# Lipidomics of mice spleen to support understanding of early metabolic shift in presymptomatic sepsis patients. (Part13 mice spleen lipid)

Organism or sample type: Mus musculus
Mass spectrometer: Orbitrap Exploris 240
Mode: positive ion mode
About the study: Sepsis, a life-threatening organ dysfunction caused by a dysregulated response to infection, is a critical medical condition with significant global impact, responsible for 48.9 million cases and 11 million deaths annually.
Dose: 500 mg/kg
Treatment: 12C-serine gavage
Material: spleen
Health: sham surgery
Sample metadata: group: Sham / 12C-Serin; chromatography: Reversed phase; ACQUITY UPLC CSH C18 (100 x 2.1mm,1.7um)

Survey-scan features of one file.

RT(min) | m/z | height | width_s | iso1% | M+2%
14.59 | 683.601 | 1.0e6 | 3 | - | -
14.59 | 548.504 | 8.0e5 | 10 | - | -
14.59 | 360.029 | 8.0e5 | 3 | - | -
14.59 | 1251.337 | 7.7e5 | 6 | - | -
14.59 | 1329.316 | 6.9e5 | 20 | 65 | -
14.59 | 1204.392 | 5.1e5 | 6 | - | -
14.59 | 1009.365 | 4.8e5 | 8 | - | -
14.59 | 1418.373 | 4.4e5 | 14 | - | -
14.59 | 297.339 | 4.0e5 | 3 | - | -
14.59 | 670.242 | 4.0e5 | 18 | - | -
14.60 | 1230.412 | 4.5e6 | 3 | 110 | 90
14.60 | 299.062 | 2.1e6 | 3 | - | -
14.60 | 203.086 | 2.1e6 | 4 | - | -
14.60 | 1229.401 | 1.7e6 | 4 | - | -
14.60 | 359.028 | 1.6e6 | 4 | - | -
14.60 | 1174.352 | 1.3e6 | 3 | 61 | 60
14.60 | 844.277 | 1.2e6 | 4 | - | -
14.60 | 1422.274 | 1.1e6 | 25 | - | -
14.60 | 1215.387 | 1.1e6 | 3 | - | -
14.60 | 297.348 | 6.6e5 | 3 | - | -
14.60 | 297.098 | 6.3e5 | 3 | - | -
14.60 | 285.010 | 6.2e5 | 4 | - | -
14.60 | 429.089 | 6.0e5 | 4 | - | -
14.60 | 1433.378 | 5.8e5 | 3 | - | -
14.60 | 512.416 | 5.2e5 | 11 | - | -
14.60 | 1274.243 | 5.1e5 | 5 | - | -
14.60 | 432.280 | 4.3e5 | 6 | - | -
14.60 | 278.893 | 3.9e5 | 16 | - | -
14.60 | 848.516 | 3.8e5 | 8 | - | -
14.61 | 1355.335 | 1.4e6 | 4 | - | -
14.61 | 708.614 | 1.1e6 | 4 | - | -
14.61 | 1354.335 | 9.7e5 | 5 | - | -
14.61 | 628.195 | 8.1e5 | 93 | - | -
14.61 | 1173.353 | 6.5e5 | 4 | - | -
14.62 | 1130.332 | 2.1e6 | 4 | 97 | 106
14.62 | 832.278 | 1.9e6 | 3 | 81 | 61
14.63 | 1261.377 | 2.6e6 | 3 | - | -
14.63 | 1260.376 | 2.0e6 | 4 | - | -
14.63 | 1381.419 | 9.1e5 | 6 | 100 | 88
14.63 | 1248.340 | 7.8e5 | 6 | 84 | 95
14.63 | 1236.325 | 7.1e5 | 5 | 56 | -
14.63 | 1234.329 | 5.8e5 | 4 | - | -
14.64 | 1086.343 | 1.7e6 | 3 | 56 | 36
14.64 | 1085.345 | 1.5e6 | 3 | - | -
14.64 | 1084.344 | 1.3e6 | 3 | - | -
14.65 | 288.922 | 7.7e5 | 57 | - | -
14.65 | 1249.240 | 5.3e5 | 3 | - | -
14.65 | 1253.230 | 3.7e5 | 3 | - | -
14.66 | 1057.277 | 4.3e6 | 4 | 91 | 62
14.66 | 1056.276 | 4.0e6 | 4 | - | -
14.66 | 636.630 | 1.6e6 | 4 | 42 | -
14.66 | 658.611 | 9.6e5 | 4 | 49 | -
14.66 | 618.619 | 4.8e5 | 3 | - | -
14.66 | 1191.269 | 4.8e5 | 9 | 102 | 78
14.66 | 664.457 | 4.2e5 | 35 | - | -
14.67 | 1484.440 | 4.7e6 | 5 | 130 | -
14.67 | 1443.641 | 3.0e6 | 4 | 132 | -
14.67 | 1446.637 | 2.1e6 | 4 | - | -
14.67 | 1443.099 | 1.6e6 | 3 | 115 | -
14.67 | 1445.094 | 1.3e6 | 3 | 74 | -
14.67 | 1444.707 | 1.2e6 | 3 | 271 | -
14.67 | 359.028 | 1.2e6 | 4 | - | -
14.67 | 1483.423 | 8.8e5 | 5 | - | -
14.67 | 268.978 | 7.5e5 | 4 | - | -
14.67 | 361.224 | 6.4e5 | 3 | - | -
14.67 | 360.609 | 6.1e5 | 3 | - | -
14.67 | 360.975 | 6.0e5 | 3 | - | -
14.67 | 1432.367 | 5.8e5 | 4 | - | -
14.67 | 360.858 | 5.8e5 | 3 | - | -
14.67 | 361.108 | 5.5e5 | 4 | 61 | -
14.67 | 629.196 | 5.4e5 | 45 | - | -
14.67 | 709.717 | 4.6e5 | 3 | - | -
14.67 | 1456.411 | 4.3e5 | 4 | 83 | -
14.67 | 1332.454 | 4.1e5 | 4 | - | -
14.67 | 519.139 | 3.7e5 | 4 | - | -
14.69 | 1443.166 | 4.2e6 | 4 | 121 | 87
14.69 | 1443.218 | 3.6e6 | 3 | 128 | 92
14.69 | 1446.208 | 3.0e6 | 3 | 45 | -
14.69 | 1463.328 | 2.8e6 | 3 | 132 | -
14.69 | 1442.166 | 2.8e6 | 3 | - | -
14.69 | 1428.375 | 1.9e6 | 3 | 88 | 75
14.69 | 1408.370 | 1.9e6 | 3 | 87 | 59
14.69 | 1469.427 | 1.4e6 | 4 | - | -
14.69 | 1427.377 | 1.2e6 | 3 | - | -
14.69 | 238.100 | 6.2e5 | 3 | - | -
14.69 | 1468.422 | 6.1e5 | 3 | - | -
14.69 | 1458.417 | 5.4e5 | 5 | 75 | -
14.69 | 526.432 | 4.9e5 | 7 | - | -
14.69 | 360.843 | 3.9e5 | 3 | - | -
14.70 | 1407.364 | 1.0e6 | 4 | - | -
14.70 | 703.214 | 7.8e5 | 49 | - | -
14.70 | 852.251 | 4.1e5 | 37 | - | -
14.71 | 1412.371 | 1.6e6 | 8 | 114 | -
14.71 | 1477.342 | 8.4e5 | 17 | 55 | 23
14.71 | 1423.275 | 6.9e5 | 20 | - | -
14.71 | 846.695 | 5.4e5 | 4 | 60 | -
14.71 | 1400.349 | 4.1e5 | 5 | - | -
14.72 | 1416.278 | 3.9e6 | 31 | 134 | -
14.72 | 879.746 | 4.9e5 | 3 | - | -
14.72 | 880.748 | 4.7e5 | 3 | 75 | -
14.72 | 1341.278 | 4.1e5 | 12 | 114 | -
14.73 | 1220.344 | 7.5e5 | 20 | - | -
14.73 | 844.277 | 5.1e5 | 3 | - | -
14.74 | 996.309 | 1.7e6 | 3 | 100 | -
14.74 | 1200.410 | 1.3e6 | 3 | 95 | 94
14.74 | 999.303 | 1.1e6 | 5 | - | -
14.74 | 1186.386 | 4.8e5 | 3 | - | -
14.75 | 966.263 | 3.9e6 | 4 | 83 | 74
14.75 | 1360.310 | 2.4e6 | 23 | - | -
14.75 | 1172.376 | 6.0e5 | 3 | 109 | -
14.75 | 1363.306 | 4.4e5 | 5 | - | -
14.75 | 1037.395 | 4.3e5 | 3 | - | -
14.76 | 1064.427 | 7.7e5 | 4 | 89 | 96
14.76 | 1024.312 | 4.2e5 | 6 | 82 | 79
14.77 | 1272.128 | 3.7e6 | 3 | 74 | 37
14.77 | 1472.339 | 1.7e6 | 32 | 136 | -
14.77 | 846.293 | 1.4e6 | 3 | - | -
14.77 | 847.294 | 1.2e6 | 4 | 79 | 45
14.77 | 670.634 | 8.0e5 | 3 | 43 | -
14.77 | 715.546 | 6.9e5 | 3 | 45 | -
14.77 | 904.759 | 6.9e5 | 6 | 56 | -
14.77 | 932.789 | 4.8e5 | 8 | 61 | -
14.77 | 909.715 | 4.3e5 | 5 | 52 | -
14.78 | 663.533 | 4.0e6 | 5 | 41 | 13
14.78 | 607.566 | 1.8e6 | 5 | 44 | 10
14.78 | 1308.383 | 1.5e6 | 3 | 120 | -
14.78 | 684.650 | 1.1e6 | 3 | 49 | -
14.78 | 1041.246 | 9.1e5 | 5 | - | -
14.78 | 341.305 | 9.1e5 | 3 | - | -
14.78 | 1426.447 | 7.3e5 | 3 | 57 | 44
14.78 | 930.773 | 7.3e5 | 6 | 61 | -
14.78 | 1043.245 | 5.5e5 | 5 | 50 | -
14.78 | 625.577 | 5.2e5 | 3 | - | -
14.78 | 935.731 | 4.5e5 | 4 | 53 | -
14.78 | 698.665 | 4.3e5 | 3 | - | -
14.78 | 1375.381 | 4.1e5 | 7 | - | -
14.78 | 1343.277 | 3.8e5 | 7 | - | -
14.78 | 709.527 | 3.8e5 | 3 | - | -
14.78 | 1424.448 | 3.7e5 | 6 | - | -
14.80 | 1463.230 | 4.8e6 | 12 | 60 | -
14.80 | 1486.259 | 4.9e5 | 12 | 125 | -
14.82 | 892.279 | 6.8e5 | 3 | 78 | 68
14.82 | 1234.322 | 6.8e5 | 5 | - | -
14.82 | 1236.323 | 6.3e5 | 5 | 76 | 42
14.82 | 893.721 | 5.1e5 | 7 | - | -
14.82 | 722.528 | 4.1e5 | 10 | - | -
14.82 | 228.105 | 3.7e5 | 13 | - | -
14.83 | 1466.227 | 7.1e5 | 10 | - | -
14.83 | 1251.334 | 4.2e5 | 8 | - | -
14.83 | 704.213 | 3.9e5 | 77 | - | -
14.83 | 368.425 | 3.7e5 | 18 | - | -
14.84 | 1368.184 | 4.7e6 | 3 | 122 | -
14.84 | 1424.245 | 2.8e6 | 3 | 118 | -
14.84 | 1308.307 | 8.3e5 | 5 | 104 | -
14.84 | 1264.644 | 8.2e5 | 3 | - | -
14.84 | 914.781 | 7.2e5 | 10 | 65 | -
14.84 | 1311.302 | 7.1e5 | 7 | 74 | 44
14.84 | 1248.346 | 6.5e5 | 7 | - | -
14.84 | 918.755 | 4.9e5 | 6 | - | -
14.84 | 268.978 | 4.4e5 | 6 | - | -
14.84 | 908.791 | 4.0e5 | 5 | - | -
14.84 | 315.853 | 3.9e5 | 3 | - | -
14.84 | 429.089 | 3.7e5 | 5 | - | -
14.85 | 1290.421 | 5.4e6 | 3 | 99 | 95
14.85 | 1305.431 | 3.7e6 | 3 | 88 | 60
14.85 | 1304.431 | 2.8e6 | 4 | - | -
14.85 | 1160.184 | 2.2e6 | 3 | 88 | 46
14.85 | 1263.587 | 2.1e6 | 3 | 111 | 78
14.85 | 1263.199 | 1.9e6 | 3 | 104 | 79
14.85 | 1249.235 | 1.4e6 | 4 | 122 | -
14.85 | 1159.184 | 1.4e6 | 4 | - | -
14.85 | 1303.422 | 1.3e6 | 3 | - | -
14.85 | 1185.308 | 1.2e6 | 3 | 84 | 75
14.85 | 1263.546 | 1.2e6 | 3 | - | -
14.85 | 203.086 | 1.1e6 | 4 | - | -
14.85 | 359.029 | 1.0e6 | 5 | - | -
14.85 | 1284.325 | 1.0e6 | 7 | 107 | 82
14.85 | 1235.324 | 9.2e5 | 5 | - | -
14.85 | 299.062 | 9.1e5 | 6 | - | -
14.85 | 1289.405 | 8.9e5 | 3 | - | -
14.85 | 1429.351 | 8.7e5 | 5 | 95 | 71
14.85 | 1296.285 | 8.6e5 | 5 | 56 | -
14.85 | 1329.319 | 8.0e5 | 6 | 42 | -
14.85 | 888.766 | 7.2e5 | 7 | 68 | -
14.85 | 1176.211 | 5.3e5 | 5 | 113 | 87
14.85 | 424.363 | 5.0e5 | 5 | - | -
14.85 | 919.738 | 4.3e5 | 6 | - | -
14.85 | 1454.438 | 4.3e5 | 6 | - | -
14.85 | 894.724 | 4.0e5 | 7 | - | -
14.85 | 892.542 | 4.0e5 | 8 | - | -
14.85 | 1428.348 | 3.9e5 | 5 | - | -
14.85 | 315.603 | 3.8e5 | 3 | - | -
14.85 | 708.513 | 3.7e5 | 10 | - | -
14.85 | 285.010 | 3.7e5 | 6 | - | -
14.86 | 1465.229 | 1.5e6 | 10 | - | -
14.86 | 996.310 | 6.3e5 | 4 | - | -
14.86 | 1456.439 | 5.4e5 | 7 | 79 | -
14.86 | 1467.224 | 4.4e5 | 8 | - | -
14.87 | 1204.347 | 1.2e6 | 4 | 98 | -
14.87 | 917.256 | 9.7e5 | 5 | 84 | -
14.87 | 355.070 | 8.3e5 | 6 | - | -
14.87 | 997.310 | 6.4e5 | 3 | - | -
14.87 | 1354.246 | 6.0e5 | 4 | 80 | -
14.88 | 1278.332 | 3.3e6 | 4 | 111 | -
14.88 | 1334.395 | 1.3e6 | 3 | 108 | -
14.89 | 1037.341 | 1.4e6 | 4 | 76 | 50
14.89 | 1036.341 | 1.2e6 | 4 | - | -
14.90 | 1131.295 | 3.9e5 | 5 | 108 | 84
14.91 | 650.645 | 4.4e6 | 4 | 46 | 10
14.91 | 672.627 | 3.0e6 | 4 | 51 | 11
14.91 | 1415.373 | 1.5e6 | 14 | 58 | -
14.91 | 632.634 | 1.3e6 | 4 | 51 | -
14.91 | 723.734 | 1.2e6 | 3 | 54 | -
14.91 | 1159.362 | 9.0e5 | 3 | 87 | 67
14.91 | 1455.439 | 4.3e5 | 7 | - | -
14.92 | 964.338 | 5.7e6 | 4 | 94 | 82
14.92 | 918.300 | 8.0e5 | 4 | 83 | 72
14.92 | 1158.362 | 6.5e5 | 3 | - | -
14.93 | 786.701 | 4.6e5 | 7 | 68 | -
14.95 | 1365.280 | 6.1e6 | 5 | 100 | 80
14.95 | 1364.279 | 4.4e6 | 5 | - | -
14.95 | 744.654 | 3.7e6 | 3 | 50 | 15
14.95 | 758.670 | 2.4e6 | 8 | 55 | 12
14.95 | 738.549 | 1.5e6 | 10 | 39 | -
14.95 | 732.617 | 1.3e6 | 7 | 49 | 13
14.95 | 1336.248 | 9.6e5 | 3 | 112 | 92
14.95 | 800.716 | 6.0e5 | 11 | 52 | -
14.95 | 753.545 | 4.9e5 | 4 | 34 | -
14.95 | 1335.235 | 4.5e5 | 3 | - | -
14.96 | 998.295 | 6.4e5 | 7 | - | -
14.96 | 907.299 | 5.5e5 | 3 | 73 | -
14.96 | 906.300 | 5.3e5 | 3 | - | -
14.96 | 997.311 | 5.2e5 | 3 | - | -
14.96 | 788.678 | 4.5e5 | 8 | 67 | -
14.97 | 1146.326 | 3.5e6 | 5 | 110 | -
14.97 | 1203.392 | 7.0e5 | 4 | 92 | 64
14.97 | 684.614 | 5.5e5 | 14 | - | -
14.97 | 1202.391 | 4.9e5 | 5 | - | -
14.98 | 1398.266 | 5.0e6 | 16 | 135 | -
14.98 | 812.655 | 1.9e6 | 4 | 68 | -
14.98 | 1338.302 | 9.9e5 | 6 | 110 | -
14.98 | 833.583 | 6.7e5 | 4 | 53 | -
14.99 | 1274.429 | 8.3e5 | 3 | 127 | -
14.99 | 710.630 | 6.1e5 | 4 | 44 | -
15.00 | 1383.401 | 1.1e6 | 3 | 116 | 79
15.01 | 1382.400 | 7.8e5 | 3 | - | -
15.03 | 1304.314 | 5.1e5 | 10 | 122 | -
15.03 | 1307.315 | 4.5e5 | 10 | 68 | -
15.04 | 1040.282 | 2.3e6 | 3 | 101 | 93
15.04 | 1138.443 | 1.2e6 | 3 | 90 | 98
15.04 | 953.262 | 7.1e5 | 5 | 158 | -
15.04 | 1098.337 | 3.8e5 | 4 | 85 | -
15.06 | 1454.329 | 1.7e6 | 15 | 132 | -
15.06 | 1298.347 | 1.4e6 | 12 | 89 | 50
15.06 | 906.778 | 4.4e5 | 5 | 54 | -
15.07 | 1364.437 | 2.5e6 | 3 | 115 | -
15.07 | 1337.244 | 9.4e5 | 5 | 97 | 65
15.07 | 804.235 | 6.8e5 | 4 | 127 | -
15.07 | 1353.417 | 6.2e5 | 4 | 84 | 81
15.07 | 355.070 | 6.0e5 | 5 | - | -
15.07 | 652.660 | 5.6e5 | 4 | 52 | -
15.07 | 1363.429 | 5.3e5 | 3 | - | -
15.07 | 1321.396 | 4.7e5 | 3 | 107 | 100
15.07 | 1259.321 | 4.6e5 | 3 | - | -
15.07 | 1352.414 | 4.5e5 | 4 | - | -
15.07 | 429.089 | 3.9e5 | 3 | - | -
15.08 | 1378.447 | 1.6e6 | 4 | 123 | -
15.08 | 1337.625 | 1.1e6 | 3 | - | -
15.08 | 1337.201 | 1.1e6 | 4 | 101 | 69
15.08 | 1260.329 | 7.8e5 | 3 | 73 | 59
15.08 | 203.086 | 6.8e5 | 3 | - | -
15.08 | 1377.445 | 6.0e5 | 4 | - | -
15.08 | 359.029 | 5.7e5 | 3 | - | -
15.08 | 570.458 | 3.9e5 | 139 | - | -
15.09 | 817.610 | 5.8e6 | 4 | 55 | 17
15.09 | 1339.306 | 2.5e6 | 15 | 99 | 82
15.09 | 833.584 | 2.2e6 | 5 | 60 | 21
15.09 | 795.628 | 1.8e6 | 4 | 60 | 20
15.09 | 1296.352 | 1.4e6 | 13 | - | -
15.09 | 1394.371 | 6.5e5 | 7 | 117 | -
15.10 | 868.717 | 2.1e6 | 5 | 85 | 29
15.10 | 840.687 | 1.6e6 | 5 | 61 | 22
15.10 | 854.703 | 1.5e6 | 5 | 61 | 19
15.10 | 920.311 | 8.2e5 | 3 | 87 | 77
15.11 | 1279.365 | 1.1e6 | 3 | 95 | 66
15.11 | 1278.363 | 7.4e5 | 3 | - | -
15.11 | 1306.311 | 5.4e5 | 10 | - | -
15.12 | 1352.342 | 2.0e6 | 3 | 125 | -
15.12 | 1408.414 | 6.4e5 | 3 | 121 | -
15.14 | 1249.250 | 4.2e6 | 7 | 114 | 78
15.14 | 1248.249 | 3.3e6 | 7 | - | -
15.15 | 890.779 | 5.7e5 | 9 | 57 | -
15.15 | 895.736 | 4.5e5 | 9 | - | -
15.15 | 1232.382 | 3.9e5 | 3 | 120 | -
15.15 | 1190.283 | 3.8e5 | 6 | - | -
15.17 | 1491.008 | 7.2e5 | 4 | 82 | -
15.17 | 921.752 | 4.8e5 | 9 | 64 | 25
15.18 | 1440.990 | 1.4e6 | 5 | 89 | 44
15.18 | 1110.360 | 1.2e6 | 3 | 100 | 97
15.18 | 1489.319 | 1.0e6 | 27 | 118 | 90
15.18 | 1447.370 | 4.6e5 | 7 | 101 | 88
15.18 | 1445.945 | 3.9e5 | 4 | 83 | 38
15.19 | 1220.347 | 8.8e5 | 7 | - | -
15.19 | 916.799 | 6.7e5 | 9 | 52 | 46
15.19 | 917.255 | 3.9e5 | 5 | 82 | -
15.20 | 990.273 | 9.1e5 | 4 | 181 | -
15.20 | 745.657 | 7.1e5 | 9 | 32 | -
15.20 | 944.828 | 4.0e5 | 7 | 66 | -
15.21 | 1038.357 | 3.4e6 | 3 | 97 | 98
15.21 | 758.670 | 1.9e6 | 10 | - | -
15.21 | 1348.448 | 6.8e5 | 4 | 129 | -
15.21 | 1457.423 | 5.3e5 | 3 | 122 | 102
15.22 | 1467.007 | 4.1e6 | 4 | 85 | 40
15.22 | 1471.960 | 9.0e5 | 5 | 99 | 46
15.22 | 1449.979 | 3.9e5 | 5 | 95 | -
15.25 | 841.747 | 4.1e6 | 3 | 123 | -
15.25 | 841.246 | 2.1e6 | 3 | - | -
15.25 | 1356.309 | 9.0e5 | 9 | - | -
15.28 | 359.029 | 3.7e5 | 4 | - | -
15.29 | 1439.459 | 2.2e6 | 4 | 97 | 79
15.29 | 1438.457 | 1.5e6 | 4 | - | -
15.29 | 1452.465 | 1.5e6 | 4 | 128 | -
15.29 | 1411.202 | 9.5e5 | 4 | 104 | 78
15.29 | 1411.661 | 7.8e5 | 4 | 106 | -
15.29 | 1493.021 | 7.3e5 | 5 | 68 | -
15.29 | 1488.319 | 6.9e5 | 21 | - | -
15.29 | 1410.202 | 6.5e5 | 4 | - | -
15.29 | 1451.458 | 6.3e5 | 4 | - | -
15.29 | 1188.283 | 5.8e5 | 7 | - | -
15.29 | 1410.661 | 5.4e5 | 4 | - | -
15.29 | 1278.331 | 4.9e5 | 4 | 109 | -
15.29 | 1414.243 | 4.8e5 | 3 | - | -
15.29 | 1414.658 | 4.2e5 | 4 | - | -
15.29 | 355.070 | 4.1e5 | 7 | - | -
15.29 | 1493.313 | 3.8e5 | 42 | - | -
15.29 | 1437.446 | 3.8e5 | 3 | - | -
15.30 | 1212.464 | 9.2e5 | 3 | 118 | -
15.30 | 1189.284 | 6.9e5 | 7 | 99 | 83
15.30 | 1432.359 | 5.3e5 | 7 | 100 | 78
15.30 | 914.783 | 4.2e5 | 9 | 56 | -
15.32 | 1115.298 | 1.2e6 | 3 | 105 | 60
15.32 | 1114.298 | 1.1e6 | 3 | - | -
15.32 | 1352.383 | 4.8e5 | 4 | 129 | -
15.32 | 712.645 | 4.5e5 | 9 | 47 | -
15.33 | 1426.368 | 1.1e6 | 3 | 127 | -
15.36 | 1027.283 | 9.7e5 | 4 | 188 | -
15.37 | 994.328 | 4.6e5 | 4 | 82 | 79
15.41 | 1443.006 | 6.2e5 | 5 | 88 | 44
15.42 | 1128.316 | 5.5e6 | 3 | 109 | -
15.42 | 1367.404 | 4.5e6 | 4 | 116 | 91
15.42 | 1366.404 | 3.3e6 | 4 | - | -
15.42 | 1185.379 | 1.2e6 | 3 | 101 | 60
15.42 | 1184.378 | 9.8e5 | 3 | - | -
15.42 | 1422.467 | 4.3e5 | 4 | 137 | -
15.45 | 1469.022 | 2.3e6 | 5 | 93 | 44
15.45 | 1473.976 | 6.1e5 | 5 | 114 | 47
15.46 | 1112.375 | 2.1e6 | 4 | 100 | 101
15.47 | 1485.251 | 3.8e5 | 3 | 106 | 85
15.48 | 816.708 | 5.3e5 | 5 | 68 | 30
15.48 | 1485.203 | 4.1e5 | 3 | 120 | 102
15.49 | 1495.036 | 5.2e5 | 5 | 101 | 40
15.50 | 1064.292 | 9.8e5 | 4 | 205 | -
15.52 | 1286.483 | 9.1e5 | 3 | 101 | -
15.55 | 842.723 | 6.6e5 | 6 | 57 | 24
15.55 | 1188.314 | 5.3e5 | 3 | 112 | -
15.57 | 889.670 | 4.2e5 | 6 | 62 | 28
15.58 | 868.739 | 1.4e6 | 5 | 61 | 24
15.58 | 873.694 | 6.0e5 | 5 | 62 | -
15.58 | 961.819 | 4.6e5 | 4 | 53 | -
15.60 | 1441.423 | 3.0e6 | 3 | 112 | 92
15.60 | 1440.422 | 2.0e6 | 3 | - | -
15.63 | 894.755 | 2.3e6 | 4 | 62 | 25
15.63 | 899.710 | 1.2e6 | 4 | 57 | 18
15.63 | 915.683 | 9.0e5 | 4 | 60 | 24
15.63 | 950.817 | 4.7e5 | 4 | 80 | 26
15.63 | 936.801 | 4.4e5 | 3 | 57 | -
15.63 | 922.785 | 4.0e5 | 3 | 54 | -
15.64 | 1101.302 | 7.1e5 | 4 | 209 | -
15.65 | 1202.334 | 3.8e6 | 3 | 116 | -
15.65 | 1258.397 | 7.0e5 | 3 | 110 | -
15.66 | 1471.037 | 9.0e5 | 5 | 88 | 44
15.68 | 1186.394 | 1.0e6 | 4 | 110 | -
15.70 | 880.718 | 2.4e6 | 4 | 66 | 21
15.70 | 885.674 | 1.0e6 | 4 | 68 | 21
15.70 | 936.781 | 9.3e5 | 4 | 71 | 24
15.70 | 922.768 | 6.8e5 | 4 | 66 | 23
15.70 | 908.749 | 5.2e5 | 4 | 68 | -
15.70 | 901.648 | 4.5e5 | 4 | 75 | 31
15.71 | 740.677 | 4.7e5 | 6 | 50 | 15
15.72 | 766.692 | 5.4e5 | 5 | 46 | 30
15.73 | 1304.440 | 5.7e6 | 3 | 124 | -
15.73 | 1360.502 | 7.3e5 | 3 | 130 | -
15.75 | 792.708 | 1.4e6 | 6 | 52 | 18
15.75 | 797.663 | 6.8e5 | 6 | 53 | 15
15.76 | 1138.811 | 1.3e6 | 4 | 137 | -
15.76 | 1138.312 | 5.6e5 | 3 | - | -
15.76 | 848.769 | 4.1e5 | 5 | 70 | -
15.76 | 813.637 | 4.0e5 | 6 | 52 | -
15.76 | 1262.331 | 3.9e5 | 3 | 102 | 88
15.78 | 818.723 | 2.5e6 | 5 | 58 | 20
